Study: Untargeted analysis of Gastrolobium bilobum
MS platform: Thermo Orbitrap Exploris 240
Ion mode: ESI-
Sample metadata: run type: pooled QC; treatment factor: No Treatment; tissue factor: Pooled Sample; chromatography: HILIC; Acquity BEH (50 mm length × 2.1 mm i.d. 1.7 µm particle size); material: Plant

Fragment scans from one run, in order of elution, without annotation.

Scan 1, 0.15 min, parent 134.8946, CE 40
'79.957': 5
'99.926': 27
'134.895': 999

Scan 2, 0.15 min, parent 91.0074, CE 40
'44.998': 961
'46.002': 999
'71.862': 25

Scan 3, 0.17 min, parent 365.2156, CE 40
'148.053': 999
'179.017': 48
'202.079': 24
'365.216': 86

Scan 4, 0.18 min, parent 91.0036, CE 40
'44.998': 999

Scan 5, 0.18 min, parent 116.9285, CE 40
'73.030': 57
'99.009': 6
'99.926': 121
'116.929': 999

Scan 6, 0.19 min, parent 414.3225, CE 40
'61.988': 480
'129.957': 32
'202.079': 999
'203.082': 143
'227.061': 83

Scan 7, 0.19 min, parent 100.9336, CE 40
'83.931': 10
'100.934': 999

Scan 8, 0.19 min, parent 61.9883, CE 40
'61.988': 999

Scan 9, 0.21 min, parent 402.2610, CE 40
'61.988': 999
'202.079': 69
'203.084': 10

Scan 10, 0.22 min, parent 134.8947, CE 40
'99.926': 25
'134.895': 999

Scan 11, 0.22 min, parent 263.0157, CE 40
'61.988': 876
'72.993': 31
'161.062': 53
'202.079': 999
'203.083': 144
'205.051': 49
'227.047': 103

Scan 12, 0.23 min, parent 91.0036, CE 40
'44.998': 999

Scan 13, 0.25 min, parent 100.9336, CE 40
'83.931': 10
'100.934': 999

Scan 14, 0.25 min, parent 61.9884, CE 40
'61.988': 999

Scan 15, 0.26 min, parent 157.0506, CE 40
'113.061': 999
'157.050': 426

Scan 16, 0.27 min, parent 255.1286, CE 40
'57.976': 148
'61.988': 188
'66.010': 455
'79.113': 36
'99.998': 76
'111.031': 91
'121.066': 42
'143.003': 497
'145.105': 54
'202.056': 23
'202.079': 986
'202.103': 42
'203.083': 130
'209.079': 68
'219.845': 110
'255.128': 999

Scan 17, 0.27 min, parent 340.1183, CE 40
'61.988': 999
'202.079': 777
'203.083': 141
'213.251': 22

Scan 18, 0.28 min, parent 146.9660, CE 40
'61.988': 999
'102.932': 43
'146.966': 70

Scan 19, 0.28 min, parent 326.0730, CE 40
'61.988': 475
'105.006': 36
'106.081': 32
'117.060': 32
'183.013': 33
'184.042': 36
'202.079': 999
'203.084': 165

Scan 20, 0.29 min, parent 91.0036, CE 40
'44.998': 999

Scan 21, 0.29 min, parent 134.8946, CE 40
'99.926': 24
'134.895': 999

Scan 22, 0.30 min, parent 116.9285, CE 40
'59.014': 123
'73.030': 9
'99.926': 137
'116.929': 999

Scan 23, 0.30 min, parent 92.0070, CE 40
'44.998': 916
'46.002': 999
'77.991': 23
'82.770': 19

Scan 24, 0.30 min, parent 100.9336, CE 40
'57.035': 5
'83.931': 11
'100.934': 999

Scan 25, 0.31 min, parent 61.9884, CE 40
'61.988': 999

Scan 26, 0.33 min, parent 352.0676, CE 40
'61.988': 999
'202.079': 177
'203.083': 32

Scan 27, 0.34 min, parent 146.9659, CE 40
'61.988': 999
'100.934': 14
'102.932': 77
'146.966': 64

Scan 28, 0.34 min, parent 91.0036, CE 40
'44.998': 999

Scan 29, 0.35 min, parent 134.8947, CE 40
'99.926': 25
'134.895': 999

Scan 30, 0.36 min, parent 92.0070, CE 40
'44.998': 998
'46.002': 999
'63.891': 23
